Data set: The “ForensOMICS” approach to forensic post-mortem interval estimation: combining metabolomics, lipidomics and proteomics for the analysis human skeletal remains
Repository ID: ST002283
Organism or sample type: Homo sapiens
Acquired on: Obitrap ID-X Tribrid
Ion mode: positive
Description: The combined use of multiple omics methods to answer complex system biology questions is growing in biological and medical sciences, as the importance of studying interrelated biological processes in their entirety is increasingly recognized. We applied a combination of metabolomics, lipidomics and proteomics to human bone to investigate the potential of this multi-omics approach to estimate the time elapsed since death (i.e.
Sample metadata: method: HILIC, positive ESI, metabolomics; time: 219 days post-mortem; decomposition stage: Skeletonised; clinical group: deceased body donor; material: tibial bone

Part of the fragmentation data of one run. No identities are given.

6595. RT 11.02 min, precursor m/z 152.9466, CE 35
over 60%: m/z 50.9182	56.9878	72.3823	72.7526	83.7497	108.0438	135.2212

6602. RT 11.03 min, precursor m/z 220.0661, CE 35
over 60%: m/z 58.0648
25 to 60%: m/z 54.9272	59.0726	79.0616	117.0693	177.0606	187.1271

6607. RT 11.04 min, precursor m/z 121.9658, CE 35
over 60%: m/z 77.0078	80.0491	93.0570

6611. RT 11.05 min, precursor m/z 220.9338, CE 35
over 60%: m/z 90.9762
25 to 60%: m/z 58.0648	59.0750	117.0692	118.0405	145.9961	176.0298

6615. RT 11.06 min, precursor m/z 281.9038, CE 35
over 60%: m/z 90.9760
25 to 60%: m/z 57.8965	82.9113	86.0478	100.0201	104.0992	244.9377

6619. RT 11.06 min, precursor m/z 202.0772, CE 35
over 60%: m/z 202.0768
up to 5%: m/z 80.9861	102.0907	108.9398	112.8530

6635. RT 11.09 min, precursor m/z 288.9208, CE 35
over 60%: m/z 57.0696	90.9762	171.1372
25 to 60%: m/z 87.8858	105.8708	220.9330	227.8072

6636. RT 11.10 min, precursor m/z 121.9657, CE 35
over 60%: m/z 56.9149	80.0492	93.0568	105.9997

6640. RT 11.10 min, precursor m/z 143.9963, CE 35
over 60%: m/z 98.0959
25 to 60%: m/z 59.9595	59.9722	72.0800	75.8808

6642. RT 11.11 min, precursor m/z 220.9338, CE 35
over 60%: m/z 90.9761
25 to 60%: m/z 57.9362	58.0648	131.0064

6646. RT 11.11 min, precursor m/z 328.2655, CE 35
over 60%: m/z 98.9836
25 to 60%: m/z 75.0256	93.0361	117.0725
5 to 25%: m/z 126.0104

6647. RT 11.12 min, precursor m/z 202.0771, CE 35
over 60%: m/z 202.0768
up to 5%: m/z 54.0389	161.1925	168.9629	176.9635

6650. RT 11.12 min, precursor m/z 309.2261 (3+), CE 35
over 60%: m/z 173.4617
5 to 25%: m/z 129.2000	173.0351	178.8939	188.1243	188.4889	193.3990	209.0096	270.0679	284.1614	312.3122	623.4146	854.2672	859.2653

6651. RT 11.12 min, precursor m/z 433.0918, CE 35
over 60%: m/z 365.1047
5 to 25%: m/z 89.0592	203.0512	387.0865
up to 5%: m/z 84.0413	85.0421	182.1266	246.1320

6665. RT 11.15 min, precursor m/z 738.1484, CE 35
over 60%: m/z 275.9916	456.0551
25 to 60%: m/z 276.9995	294.0020	396.0341
5 to 25%: m/z 173.9601	186.9677	197.9604	203.9707	215.9706	233.9810	257.9810	438.0446	618.1072

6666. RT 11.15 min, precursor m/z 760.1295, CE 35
over 60%: m/z 478.0369
25 to 60%: m/z 195.9423
5 to 25%: m/z 207.9420	225.9524	255.9630	297.9738	311.9911	315.9841	357.9949	365.1045	379.8095	460.0261	580.0682	640.0904

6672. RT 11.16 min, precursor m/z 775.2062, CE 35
over 60%: m/z 365.1045
5 to 25%: m/z 387.0862
up to 5%: m/z 203.0514

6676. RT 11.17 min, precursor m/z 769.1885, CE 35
over 60%: m/z 427.0746
25 to 60%: m/z 243.0165	261.0270	381.0701	399.0804	441.0906	723.1840
5 to 25%: m/z 98.9747	158.9955	170.9959	189.0058	201.0060	279.0374	321.0478

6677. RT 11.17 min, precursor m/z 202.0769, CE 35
over 60%: m/z 202.0768
5 to 25%: m/z 173.4561
up to 5%: m/z 54.4754	66.0862	66.7749	71.4209	111.7283	142.0023

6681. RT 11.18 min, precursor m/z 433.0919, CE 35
over 60%: m/z 365.1046
5 to 25%: m/z 203.0515	387.0864
up to 5%: m/z 104.9919	118.0038	126.9404	135.0019	223.7871	274.2876	373.7442

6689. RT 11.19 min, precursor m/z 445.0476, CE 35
over 60%: m/z 279.0001
25 to 60%: m/z 176.9684	399.0432
5 to 25%: m/z 246.3057	260.9897	290.1398	294.8720	300.8154	311.0949	333.1523	374.7405	403.8022

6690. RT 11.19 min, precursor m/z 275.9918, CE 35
over 60%: m/z 57.0566	116.0907	165.9891	261.1891

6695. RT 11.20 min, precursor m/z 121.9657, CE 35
over 60%: m/z 60.9922	94.0650
25 to 60%: m/z 50.9577	54.9627	99.9832

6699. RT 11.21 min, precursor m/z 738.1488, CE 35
over 60%: m/z 275.9916	456.0553
25 to 60%: m/z 294.0020	396.0340
5 to 25%: m/z 173.9601	185.9601	197.9601	203.9707	215.9709	233.9812	257.9807	276.9995	438.0440	618.1054

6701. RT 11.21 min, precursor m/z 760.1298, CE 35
over 60%: m/z 195.9422	478.0371
5 to 25%: m/z 207.9423	225.9523	255.9632	297.9729	315.9836	335.2330	357.9947	365.1047	460.0244	580.0683	581.0759	670.4210

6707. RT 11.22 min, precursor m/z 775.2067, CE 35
over 60%: m/z 365.1047
5 to 25%: m/z 203.0518	387.0865
up to 5%: m/z 433.0928

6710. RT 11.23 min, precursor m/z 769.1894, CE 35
over 60%: m/z 427.0749	441.0907	723.1846
25 to 60%: m/z 201.0063	243.0168	261.0273	381.0696	399.0801
5 to 25%: m/z 158.9957	170.9953	279.0381	321.0483	457.3735	625.2643

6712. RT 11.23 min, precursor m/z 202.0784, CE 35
over 60%: m/z 202.0770
up to 5%: m/z 62.0597	131.9933	141.9068	141.9985	180.0505	187.1967

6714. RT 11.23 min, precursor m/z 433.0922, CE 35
over 60%: m/z 365.1045
5 to 25%: m/z 104.9917	203.0515	387.0866
up to 5%: m/z 89.0593	417.7090

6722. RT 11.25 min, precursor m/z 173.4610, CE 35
over 60%: m/z 173.4642
5 to 25%: m/z 54.3770	60.5558	66.3456	66.7476	71.5235	87.0305	115.4834	130.2007

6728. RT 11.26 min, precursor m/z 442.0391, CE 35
over 60%: m/z 117.0903
25 to 60%: m/z 175.1321	185.9600	233.1736	233.9817	275.9918
5 to 25%: m/z 122.8425	144.9575	161.9609	173.9602	196.2480	257.9807	425.3070

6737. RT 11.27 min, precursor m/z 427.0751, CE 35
over 60%: m/z 98.9749	158.9963	243.0156	279.0383	284.0545	378.8464
25 to 60%: m/z 81.8703	212.2179	427.0772

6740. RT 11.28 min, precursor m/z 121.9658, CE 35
over 60%: m/z 72.9961	93.0570	94.0647
25 to 60%: m/z 62.9178	70.0853	109.9516

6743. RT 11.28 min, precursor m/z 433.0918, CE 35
over 60%: m/z 365.1049
5 to 25%: m/z 310.9515	324.6952	356.0038	387.0861	391.7756

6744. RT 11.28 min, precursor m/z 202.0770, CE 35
over 60%: m/z 202.0770
up to 5%: m/z 59.9707	80.0528	87.0875	118.0959	186.9052

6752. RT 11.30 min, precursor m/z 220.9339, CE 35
over 60%: m/z 90.9762
25 to 60%: m/z 59.0727	60.0805	87.0437	117.0693

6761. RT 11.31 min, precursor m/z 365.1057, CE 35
over 60%: m/z 365.1039
25 to 60%: m/z 74.9506	98.1017	149.9614	359.8830

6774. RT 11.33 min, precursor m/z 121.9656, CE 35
over 60%: m/z 94.0645
25 to 60%: m/z 84.0270	87.9728

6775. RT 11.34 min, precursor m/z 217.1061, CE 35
over 60%: m/z 111.0434	139.0149	217.1060
25 to 60%: m/z 114.1474	140.1057

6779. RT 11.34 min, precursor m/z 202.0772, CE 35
over 60%: m/z 202.0770
up to 5%: m/z 87.0985	95.8554	98.9143	105.0447	115.0984	143.0812	174.0952	192.2162

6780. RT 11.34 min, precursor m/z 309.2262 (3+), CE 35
over 60%: m/z 173.4622
25 to 60%: m/z 127.1150	127.7290	136.8733	142.0132	167.4708	171.1323	215.1725	614.3899
5 to 25%: m/z 120.3502	121.0893

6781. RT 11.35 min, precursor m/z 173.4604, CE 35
over 60%: m/z 50.9465	89.8969	131.0854	165.2104

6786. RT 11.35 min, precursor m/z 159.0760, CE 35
over 60%: m/z 83.0599	113.0704	159.0756
25 to 60%: m/z 72.0440	132.9608

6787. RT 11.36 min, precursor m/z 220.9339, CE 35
over 60%: m/z 90.9762
25 to 60%: m/z 58.0648	59.0726	88.1047	91.0537	104.0892	105.0816	117.0695	118.0405

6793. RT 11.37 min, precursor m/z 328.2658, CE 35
over 60%: m/z 98.9837
25 to 60%: m/z 75.0257	93.0362	117.0724
5 to 25%: m/z 61.8894	67.9363	69.0714	115.9000	152.8148	219.1650

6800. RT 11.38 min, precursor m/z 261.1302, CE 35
over 60%: m/z 261.1301
25 to 60%: m/z 88.0292	201.7855	233.9086

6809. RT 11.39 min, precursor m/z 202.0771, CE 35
over 60%: m/z 202.0769
up to 5%: m/z 53.0672	59.9536	64.9015	79.0017	150.9125

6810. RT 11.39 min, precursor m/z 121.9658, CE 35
over 60%: m/z 80.9435	93.0569	94.0644
25 to 60%: m/z 65.0856	96.9090	110.1425

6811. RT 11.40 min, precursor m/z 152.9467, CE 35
over 60%: m/z 147.3499	147.3587
25 to 60%: m/z 51.1436	51.8597	53.8672	62.2810	74.6332	107.1888	147.3421	147.3684	147.3778

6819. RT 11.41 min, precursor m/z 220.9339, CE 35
over 60%: m/z 90.9763	173.4592
25 to 60%: m/z 117.0691
5 to 25%: m/z 54.7562	56.9897	57.5691	96.4262	103.3030	200.5811

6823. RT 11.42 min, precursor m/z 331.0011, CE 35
over 60%: m/z 98.9837
5 to 25%: m/z 69.2098	76.4045	84.9417	114.1154	147.3259	147.3450	147.3536	147.3631	147.3721	173.4589	192.5238	196.7316	251.5709

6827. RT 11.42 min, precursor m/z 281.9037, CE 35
over 60%: m/z 78.1132	90.9761	135.0323	147.9942	234.1121

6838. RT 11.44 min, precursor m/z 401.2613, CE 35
over 60%: m/z 89.0592
25 to 60%: m/z 102.0672	180.9203	257.0941	270.0373

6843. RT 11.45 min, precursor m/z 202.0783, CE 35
over 60%: m/z 202.0767
up to 5%: m/z 93.9952	175.7855	181.7854	196.2025	199.0478

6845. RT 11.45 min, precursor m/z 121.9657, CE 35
over 60%: m/z 93.0569
25 to 60%: m/z 65.5573	72.2659	78.3157	80.7829	83.4349	100.9885	104.3168	112.5084	113.4059

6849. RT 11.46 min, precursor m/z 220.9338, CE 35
over 60%: m/z 90.9762	173.4633
25 to 60%: m/z 56.6879	64.9462	85.3463	115.8041	137.8095	153.7512	167.9818

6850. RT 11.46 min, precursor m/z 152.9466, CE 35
over 60%: m/z 52.7757	60.1363	64.1080	70.0302	79.5388	114.0755	134.9317	140.5580	147.2590

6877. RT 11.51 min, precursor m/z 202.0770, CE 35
over 60%: m/z 202.0770
up to 5%: m/z 61.0433	68.0919	76.8991	92.0444	102.0913	135.8473	162.1040

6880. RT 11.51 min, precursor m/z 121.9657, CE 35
over 60%: m/z 62.9288	81.0492	93.0568	105.0695

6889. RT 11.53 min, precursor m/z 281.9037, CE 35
over 60%: m/z 75.8975	78.0595	90.9762	106.1222	261.0557	270.8560

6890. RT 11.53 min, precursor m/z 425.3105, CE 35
over 60%: m/z 74.9401	90.9762	91.9817	149.0252	187.2257	210.9798	218.0543	246.2743

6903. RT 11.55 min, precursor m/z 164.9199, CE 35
over 60%: m/z 51.7614	62.9404	62.9814	74.7191	76.7504	80.8223	93.4883	96.1464	104.6952	111.1126	124.4965	151.7465

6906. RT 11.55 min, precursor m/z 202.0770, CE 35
over 60%: m/z 202.0768
up to 5%: m/z 88.0318	110.8622	110.8671	194.9002

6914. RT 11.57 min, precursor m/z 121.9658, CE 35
over 60%: m/z 51.0045	64.9136	68.8981	73.0279	93.0568	94.0648	104.1275

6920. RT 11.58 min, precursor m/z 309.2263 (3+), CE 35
over 60%: m/z 173.4601
25 to 60%: m/z 215.1940	683.8373	859.2104
5 to 25%: m/z 125.6671	128.4276	144.7979	150.0147	161.9884	180.6627	209.9342	223.5863	261.2619	381.4836

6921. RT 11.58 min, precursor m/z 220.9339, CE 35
over 60%: m/z 90.9762
25 to 60%: m/z 72.7749	147.3392	147.3481	147.3567	147.3660	147.3754	173.4579
5 to 25%: m/z 91.0539	147.3835	155.4980	173.4653	194.6982	203.3743

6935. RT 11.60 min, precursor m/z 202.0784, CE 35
over 60%: m/z 202.0769
up to 5%: m/z 94.8557	115.1034	125.8490	174.8021

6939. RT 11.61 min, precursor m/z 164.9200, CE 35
over 60%: m/z 61.6896	147.3402	147.3491	147.3580	147.3675
25 to 60%: m/z 59.0483	68.2046	69.6677	71.1193	74.1239	96.7615	109.4209	138.0692	138.3864

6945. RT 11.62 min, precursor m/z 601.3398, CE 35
over 60%: m/z 601.3401
5 to 25%: m/z 89.0594	133.0856	235.7682	321.0912	361.9678

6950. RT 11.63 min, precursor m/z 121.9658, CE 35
over 60%: m/z 56.9456	78.0941	93.0569	94.0647

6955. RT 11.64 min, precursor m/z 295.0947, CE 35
over 60%: m/z 166.0524
25 to 60%: m/z 67.0538	74.0233	112.1059	130.9993	164.9197	168.0645	184.8276	194.2314

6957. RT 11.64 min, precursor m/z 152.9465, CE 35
over 60%: m/z 147.3490	147.3581
25 to 60%: m/z 51.8844	54.3173	56.7100	67.4839	86.4500	88.8976	93.1889	140.6164	147.3412	147.3667	147.3845

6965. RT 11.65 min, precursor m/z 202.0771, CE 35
over 60%: m/z 202.0769
up to 5%: m/z 62.0667	62.9984	74.9473	96.0185	140.8540	151.9704	165.9304

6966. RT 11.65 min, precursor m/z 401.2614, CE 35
over 60%: m/z 77.0123	86.0183	89.0591	211.8899	225.9544	298.9908	330.2690	379.6844
25 to 60%: m/z 65.9903	68.9982	158.1940

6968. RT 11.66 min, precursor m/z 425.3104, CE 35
over 60%: m/z 83.0123	138.0635	148.1877	210.9373

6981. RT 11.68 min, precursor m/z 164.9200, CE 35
over 60%: m/z 147.3478	147.3584	147.3677	147.3766
25 to 60%: m/z 50.6916	50.9506	57.3515	62.0090	64.2486	79.2569	83.6865	84.5914	147.3398

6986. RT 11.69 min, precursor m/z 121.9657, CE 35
over 60%: m/z 50.9387	94.0646

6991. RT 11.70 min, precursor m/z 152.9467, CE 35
over 60%: m/z 55.8341	60.2825	72.5816	91.9879	100.6477	117.0936	145.8388

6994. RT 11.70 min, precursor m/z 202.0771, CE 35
over 60%: m/z 202.0768
up to 5%: m/z 102.0905	103.9648	115.0529	141.0472	173.0748

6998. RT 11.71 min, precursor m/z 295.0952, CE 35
over 60%: m/z 90.9762	164.9195
25 to 60%: m/z 86.8779	135.1163	149.0264	166.0526	277.2151

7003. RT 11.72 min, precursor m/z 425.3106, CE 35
over 60%: m/z 90.9760	132.9194	133.9125	138.0848	169.8743	194.1135	216.0511	288.9207	328.8623	370.6798

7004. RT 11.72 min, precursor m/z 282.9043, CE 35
over 60%: m/z 89.0591
5 to 25%: m/z 66.9291	84.0981	167.1970	232.2101	253.2110

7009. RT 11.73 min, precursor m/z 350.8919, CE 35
over 60%: m/z 90.9762
25 to 60%: m/z 79.0198	179.9986	212.1345	267.0819

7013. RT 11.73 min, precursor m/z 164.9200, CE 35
over 60%: m/z 54.1162	80.4276	115.5095	119.9224	139.1732	154.5675

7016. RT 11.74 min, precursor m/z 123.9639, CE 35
over 60%: m/z 66.9610	79.0913	81.0526	96.0439

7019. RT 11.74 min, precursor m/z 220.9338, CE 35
over 60%: m/z 90.9762
5 to 25%: m/z 136.9916	142.1694	210.1517	217.1565

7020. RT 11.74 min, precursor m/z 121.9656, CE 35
over 60%: m/z 80.0492	90.0663	93.0567	94.0645	105.0695	115.9947

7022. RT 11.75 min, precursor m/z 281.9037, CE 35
over 60%: m/z 82.9935	90.9761
25 to 60%: m/z 99.0009	119.1095	139.1084	169.8875	224.8377

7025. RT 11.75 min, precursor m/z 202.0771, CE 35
over 60%: m/z 202.0769
5 to 25%: m/z 58.0648	86.0960
up to 5%: m/z 64.0901	96.0044	102.0907	166.1670	188.8343	192.2215

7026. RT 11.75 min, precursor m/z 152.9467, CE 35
over 60%: m/z 58.3813	61.9577	63.4174	85.6759	95.2413	110.0088	111.6559	141.9900

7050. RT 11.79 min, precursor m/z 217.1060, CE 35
over 60%: m/z 217.1044
25 to 60%: m/z 55.0540	69.0631	80.9474	108.0059	111.0436	120.1394	173.0804
